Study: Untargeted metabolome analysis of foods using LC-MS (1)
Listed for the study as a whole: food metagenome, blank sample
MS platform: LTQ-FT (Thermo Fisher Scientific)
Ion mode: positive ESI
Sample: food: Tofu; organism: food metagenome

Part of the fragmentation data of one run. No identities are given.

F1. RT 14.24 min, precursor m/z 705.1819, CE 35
543.1643 / 100
544.1959 / 25

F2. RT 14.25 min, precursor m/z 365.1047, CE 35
184.9492 / 55
203.0672 / 100
217.2068 / 2
235.1003 / 2
347.1688 / 8

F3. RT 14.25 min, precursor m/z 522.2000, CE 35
307.2684 / 4
324.8931 / 57
336.3639 / 3
341.2294 / 12
342.3103 / 33
342.9397 / 100
359.2929 / 4
361.0156 / 36
366.3183 / 6
391.3050 / 3
404.9091 / 5
408.2737 / 5
426.2915 / 10
431.7266 / 3
440.9891 / 10
442.0605 / 3
450.7028 / 3
454.6596 / 6
461.9965 / 4
478.0305 / 3
480.4038 / 11
486.4992 / 10
487.1166 / 16
503.5127 / 30
504.4708 / 62
505.0765 / 23
507.1572 / 12
513.0571 / 10

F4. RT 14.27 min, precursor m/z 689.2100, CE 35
527.2632 / 100

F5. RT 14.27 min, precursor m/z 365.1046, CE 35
185.0236 / 54
203.1100 / 100
217.1326 / 3
346.9281 / 13

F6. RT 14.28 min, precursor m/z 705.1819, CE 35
543.1855 / 100
544.2095 / 20

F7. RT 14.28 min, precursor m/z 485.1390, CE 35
144.9523 / 5
146.0017 / 3
162.9971 / 20
176.1508 / 2
270.9150 / 6
315.2269 / 5
323.2028 / 8
324.8525 / 100
352.8529 / 4
356.7609 / 2
371.1283 / 3
379.0239 / 4
388.9840 / 3
397.1034 / 4
469.1347 / 15

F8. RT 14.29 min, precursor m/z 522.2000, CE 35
180.9024 / 2
324.8458 / 42
326.0821 / 3
342.8544 / 100
343.9401 / 2
361.1196 / 44
387.1882 / 3
391.1606 / 7
393.2601 / 5
419.2194 / 3
425.9672 / 14
450.3405 / 5
464.8055 / 5
486.8185 / 31
503.8217 / 23
504.8066 / 40

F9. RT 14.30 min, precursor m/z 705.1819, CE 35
543.1588 / 100
544.1956 / 53

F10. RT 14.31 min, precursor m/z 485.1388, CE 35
144.9349 / 2
162.8967 / 12
271.0141 / 3
306.8997 / 5
323.1450 / 7
324.2721 / 23
325.0438 / 100
379.3844 / 2
389.2576 / 5
390.9937 / 4
443.2685 / 6
450.8462 / 4
455.1844 / 2
469.1477 / 5

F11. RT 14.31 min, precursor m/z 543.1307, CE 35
306.9033 / 3
337.0163 / 2
347.2946 / 2
381.1714 / 100
397.0290 / 8
409.0416 / 3
501.4271 / 4
504.8303 / 2
525.1973 / 2

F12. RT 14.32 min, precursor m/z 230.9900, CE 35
140.9727 / 13
154.9504 / 8
155.8544 / 4
159.0099 / 5
168.7948 / 24
170.8410 / 6
185.0101 / 35
188.7836 / 9
198.0901 / 14
199.1924 / 5
201.1446 / 5
212.2257 / 29
213.1478 / 100
213.9400 / 9

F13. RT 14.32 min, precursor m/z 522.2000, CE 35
162.9862 / 5
260.2876 / 3
306.1526 / 3
324.8541 / 47
340.7080 / 2
341.7123 / 12
342.3531 / 8
342.9557 / 100
344.9102 / 3
359.0472 / 2
361.1418 / 37
365.1971 / 4
375.3531 / 4
391.0507 / 10
393.2418 / 9
425.9713 / 12
434.7973 / 3
441.0430 / 9
447.9304 / 2
468.5425 / 4
473.3328 / 3
486.0417 / 3
487.0400 / 8
492.2126 / 3
502.7747 / 6
504.5634 / 75

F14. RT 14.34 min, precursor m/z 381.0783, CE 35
118.0045 / 3
170.9768 / 4
184.9923 / 4
200.9760 / 76
219.0049 / 100
249.0033 / 55
250.0294 / 11
254.9625 / 3
275.0359 / 7
277.1057 / 3
316.0778 / 2
319.0392 / 28
336.2317 / 10
336.9330 / 82
340.0641 / 13
351.0728 / 37
362.9342 / 100
364.0007 / 11
371.4544 / 66

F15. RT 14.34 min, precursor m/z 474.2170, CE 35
144.8904 / 3
147.8886 / 3
163.0328 / 2
169.0279 / 2
205.2517 / 3
225.2240 / 2
237.1365 / 3
253.2008 / 3
259.0813 / 8
289.2194 / 6
294.1199 / 89
307.3735 / 3
310.9268 / 16
311.9375 / 100
325.2889 / 11
336.9174 / 2
343.1425 / 21
353.8126 / 2
375.9713 / 5
393.3886 / 2
429.9264 / 19
438.1541 / 15
455.8089 / 18
457.2766 / 3

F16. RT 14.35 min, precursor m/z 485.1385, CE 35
144.8734 / 3
163.0099 / 20
277.9776 / 3
288.9479 / 8
293.0325 / 3
305.9478 / 4
306.9257 / 7
315.7922 / 6
322.9600 / 23
324.7728 / 100
325.4046 / 7
327.1310 / 3
340.2849 / 3
353.3029 / 3
355.0235 / 4
389.1746 / 4
397.0234 / 23
405.3653 / 8
406.4897 / 2
442.3190 / 2
451.3310 / 7
469.1465 / 11
472.4132 / 3

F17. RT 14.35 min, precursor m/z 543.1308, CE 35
276.8770 / 3
306.9543 / 4
362.3306 / 4
381.1313 / 100
396.9223 / 14
409.2249 / 4
431.0519 / 2
476.2620 / 2
500.9137 / 3
520.9229 / 3
521.5934 / 3
525.1156 / 2

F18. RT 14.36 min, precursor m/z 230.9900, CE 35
144.9972 / 11
158.8223 / 48
184.0032 / 41
184.8662 / 33
187.0852 / 39
189.9311 / 29
195.0658 / 22
199.0722 / 47
213.1145 / 100
214.2526 / 6

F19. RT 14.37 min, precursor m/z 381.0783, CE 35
159.2063 / 3
167.1063 / 14
200.9348 / 71
219.0693 / 77
224.9988 / 5
248.9572 / 69
264.2473 / 2
272.7737 / 11
290.8490 / 2
299.8159 / 2
301.2299 / 12
322.1443 / 3
330.2136 / 4
336.1339 / 2
336.9442 / 51
345.0318 / 2
349.9216 / 6
362.9034 / 100
363.9134 / 3
371.4280 / 12
372.1525 / 10

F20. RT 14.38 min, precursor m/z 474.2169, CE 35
288.7596 / 12
293.9771 / 100
303.3659 / 7
306.9547 / 19
311.8278 / 79
324.7149 / 62
340.1606 / 9
343.1175 / 3
354.2437 / 4
430.0335 / 5
442.1195 / 5
456.1252 / 8

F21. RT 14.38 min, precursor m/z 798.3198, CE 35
288.1659 / 2
289.1319 / 4
306.8952 / 5
324.8448 / 84
343.3304 / 2
450.9528 / 2
486.8057 / 100
503.5735 / 3
504.9042 / 50
575.5016 / 4
636.0632 / 48
778.1877 / 3

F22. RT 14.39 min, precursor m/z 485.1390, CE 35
146.0998 / 6
304.9810 / 6
323.0911 / 100
353.4208 / 3
441.2203 / 7
449.0811 / 2
467.0151 / 7

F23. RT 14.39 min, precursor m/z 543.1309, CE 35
362.8859 / 4
381.2081 / 100
396.8488 / 16
452.0832 / 2

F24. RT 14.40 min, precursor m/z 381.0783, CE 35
111.9981 / 10
200.9352 / 52
219.0631 / 72
233.0240 / 5
247.1154 / 7
248.9639 / 100
260.9065 / 5
264.0197 / 8
275.3304 / 3
276.8464 / 10
300.6891 / 14
307.7981 / 3
337.0536 / 51
344.9675 / 12
362.1383 / 4
363.1202 / 84

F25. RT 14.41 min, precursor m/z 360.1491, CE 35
180.8454 / 3
198.0823 / 2
259.0237 / 3
288.7917 / 14
306.9495 / 9
323.1555 / 2
324.2468 / 15
324.8654 / 100
342.2375 / 13
342.9596 / 83

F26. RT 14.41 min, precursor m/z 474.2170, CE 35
163.0545 / 4
234.9267 / 9
241.1555 / 2
247.2014 / 5
271.1162 / 14
276.7479 / 5
288.9766 / 24
293.2093 / 5
293.9762 / 83
306.8351 / 10
311.7621 / 100
324.8724 / 73
358.1353 / 9
376.0587 / 4
383.9021 / 7
404.8867 / 10
429.2370 / 6
430.2287 / 10
431.4245 / 3
437.9170 / 5
455.9512 / 31
457.0777 / 11
468.8703 / 26

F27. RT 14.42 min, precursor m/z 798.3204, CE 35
288.9524 / 6
324.2600 / 7
324.9246 / 72
342.8215 / 8
486.7365 / 100
504.7242 / 35
594.1863 / 2
636.0554 / 35
749.8747 / 10

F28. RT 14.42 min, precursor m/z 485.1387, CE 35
146.0289 / 4
305.0082 / 7
322.3745 / 7
323.0302 / 100
441.2212 / 7
467.0912 / 7

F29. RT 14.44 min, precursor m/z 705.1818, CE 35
543.2639 / 100

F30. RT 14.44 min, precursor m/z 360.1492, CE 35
180.0027 / 2
198.1272 / 3
258.7308 / 5
279.0312 / 3
288.9453 / 9
306.2184 / 4
306.9495 / 11
316.1799 / 5
324.3482 / 25
325.0020 / 100
342.2735 / 23
342.9548 / 78

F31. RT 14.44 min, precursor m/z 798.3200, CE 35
305.9528 / 3
306.7364 / 6
324.8676 / 67
342.7300 / 8
450.0164 / 2
486.9774 / 100
504.7812 / 30
505.3993 / 5
580.5115 / 3
618.0487 / 2
636.1997 / 32
760.5427 / 3

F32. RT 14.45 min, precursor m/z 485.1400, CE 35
145.9979 / 4
304.9823 / 11
323.0620 / 100
332.9322 / 2
397.0757 / 4
441.2457 / 8

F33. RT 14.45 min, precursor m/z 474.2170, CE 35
162.8294 / 19
262.0250 / 6
276.9636 / 20
283.2979 / 6
288.9738 / 28
289.9919 / 20
291.0414 / 15
294.2465 / 53
295.0663 / 97
307.9355 / 38
312.1079 / 67
312.9521 / 92
314.8209 / 13
326.0987 / 30
328.3721 / 3
333.1068 / 22
342.3960 / 11
344.0753 / 18
346.1753 / 25
359.1263 / 9
385.1207 / 9
403.2635 / 4
429.0608 / 5
431.0867 / 16
433.8555 / 18
438.5320 / 9
457.0609 / 100

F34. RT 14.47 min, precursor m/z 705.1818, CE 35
543.2072 / 100

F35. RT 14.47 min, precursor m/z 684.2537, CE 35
306.9221 / 3
324.3729 / 20
325.2665 / 3
343.0060 / 6
365.0204 / 7
432.0938 / 10
448.0018 / 4
486.7322 / 47
491.9189 / 18
504.8547 / 100
521.7602 / 14
535.9416 / 7
555.3399 / 9
592.8795 / 6
595.3751 / 8
602.6263 / 11
605.9557 / 5
613.8627 / 17
639.8467 / 21
645.8085 / 20
667.1760 / 12

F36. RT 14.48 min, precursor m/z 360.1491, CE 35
198.0469 / 4
258.8732 / 2
278.8914 / 3
289.0110 / 12
306.7849 / 9
324.8116 / 100
342.2442 / 13
342.9553 / 55

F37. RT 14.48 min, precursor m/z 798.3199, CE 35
324.8208 / 66
325.8376 / 16
342.6868 / 21
366.9553 / 7
451.0035 / 6
486.8354 / 100
487.9379 / 60
504.9143 / 26
505.8264 / 18
550.4301 / 3
587.4493 / 2
600.1676 / 6
635.7929 / 3
636.6707 / 13
637.3680 / 33
762.8124 / 3
782.5082 / 9

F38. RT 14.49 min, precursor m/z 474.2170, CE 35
162.8197 / 11
263.2495 / 20
289.1652 / 15
294.0643 / 51
294.9244 / 92
306.9262 / 12
307.9326 / 28
311.9737 / 100
312.8188 / 81
324.9634 / 25
325.7740 / 46
333.1888 / 18
342.4236 / 15
344.3535 / 11
354.9341 / 29
370.1259 / 17
371.2632 / 16
372.0788 / 18
385.3948 / 22
388.1529 / 22
429.3099 / 18
430.8672 / 17
431.4679 / 24
453.4343 / 16
457.0940 / 95
458.2460 / 39
463.8340 / 48
467.0482 / 11

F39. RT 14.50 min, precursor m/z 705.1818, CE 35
543.2620 / 100

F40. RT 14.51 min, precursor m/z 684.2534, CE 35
249.1913 / 2
288.9719 / 4
324.7346 / 32
429.1300 / 3
484.1049 / 7
486.8918 / 80
492.0021 / 7
493.7534 / 3
504.8957 / 100
512.1910 / 8
521.2647 / 2
522.0695 / 4
522.8099 / 3
549.8760 / 4
568.1152 / 2
594.1004 / 3
639.7276 / 26
647.7744 / 4
663.9406 / 3
666.1149 / 27
666.7889 / 4
675.1604 / 4

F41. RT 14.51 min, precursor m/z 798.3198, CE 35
290.1609 / 3
324.1956 / 5
324.8322 / 62
325.8373 / 28
342.8996 / 8
486.8518 / 100
487.9040 / 57
503.8513 / 7
504.8345 / 35
506.0568 / 24
606.8344 / 4
624.0054 / 6
636.1345 / 4
637.2857 / 46
637.9627 / 3

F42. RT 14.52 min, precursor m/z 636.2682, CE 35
270.6975 / 11
288.8407 / 13
306.8497 / 8
324.9928 / 100
342.4065 / 17
343.0315 / 48
450.0917 / 3
465.1744 / 5
474.1110 / 10
486.4963 / 3
487.1794 / 5
504.8657 / 4
531.7162 / 7
555.7818 / 5
586.8427 / 4
591.7308 / 4
595.2051 / 2
612.2658 / 3

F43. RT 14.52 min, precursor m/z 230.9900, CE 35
133.0650 / 11
140.9097 / 100
154.8230 / 7
158.9761 / 11
167.9397 / 15
168.9391 / 22
171.0749 / 10
175.1415 / 10
184.0439 / 27
185.0913 / 42
187.2020 / 32
189.9079 / 55
195.0116 / 25
198.9907 / 29
201.0282 / 33
203.0569 / 19
210.1234 / 13
213.2271 / 52

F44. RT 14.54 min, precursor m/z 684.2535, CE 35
223.1320 / 9
342.6511 / 7
467.9553 / 7
486.8900 / 97
487.7963 / 3
504.8611 / 100
522.3008 / 11
555.4219 / 6
593.9660 / 5
639.7682 / 28

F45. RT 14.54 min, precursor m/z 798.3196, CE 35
229.1764 / 2
271.1489 / 7
289.1446 / 7
325.0168 / 48
326.0125 / 19
343.9053 / 5
481.0409 / 3
486.8076 / 100
487.9078 / 51
504.7437 / 12
505.8188 / 16
516.8697 / 3
607.1237 / 10
619.1727 / 4
627.0787 / 4
637.0336 / 56
664.8122 / 3
781.1805 / 5

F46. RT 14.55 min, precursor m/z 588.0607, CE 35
276.9875 / 9
289.0995 / 3
306.9492 / 18
337.0055 / 13
366.9615 / 17
391.0954 / 10
396.9526 / 23
409.0349 / 56
427.0663 / 100
469.0994 / 5
544.1569 / 6
545.1296 / 7
570.8712 / 14

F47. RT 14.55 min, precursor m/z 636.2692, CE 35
217.0440 / 2
253.2424 / 4
289.1932 / 8
293.7698 / 3
307.1219 / 10
325.0872 / 100
330.0686 / 3
331.1583 / 2
342.8761 / 56
410.1356 / 2
444.2252 / 6
454.2914 / 4
455.8660 / 3
471.2806 / 5
474.1349 / 16
486.6970 / 6
501.8543 / 4
504.9343 / 4
524.4053 / 3
537.9014 / 5
539.7273 / 6
566.3497 / 3

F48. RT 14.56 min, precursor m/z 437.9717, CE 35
392.0490 / 3
394.0409 / 100
419.2552 / 3

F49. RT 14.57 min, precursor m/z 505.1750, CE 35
162.8437 / 7
289.0565 / 6
296.2707 / 7
324.9260 / 63
341.9832 / 5
343.2516 / 6
376.1447 / 15
401.4721 / 2
407.0276 / 47
413.3566 / 4
435.3389 / 4
443.1272 / 6
450.8795 / 9
461.0343 / 3
464.2446 / 5
469.1790 / 7
483.1996 / 23
485.0367 / 6
486.8615 / 100
487.9543 / 13

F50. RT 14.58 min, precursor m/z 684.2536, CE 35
265.7424 / 15
325.3168 / 9
326.3903 / 14
343.9654 / 62
430.1152 / 29
475.2120 / 8
486.7549 / 24
487.7972 / 41
491.7590 / 5
493.0026 / 38
505.1896 / 100
506.0671 / 63
581.4453 / 36
587.2028 / 23
604.1441 / 36
623.1052 / 13
666.4938 / 6
667.4335 / 30
668.5771 / 15

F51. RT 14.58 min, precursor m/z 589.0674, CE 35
276.9300 / 13
289.0565 / 2
304.9853 / 6
306.9059 / 13
319.1017 / 4
336.9158 / 10
348.6989 / 4
366.9915 / 16
372.8482 / 2
390.1931 / 3
391.0986 / 6
397.0439 / 28
409.1025 / 55
425.2700 / 5
426.9343 / 100
469.3766 / 3
529.1507 / 4
544.2916 / 2
545.2236 / 7
570.9909 / 11
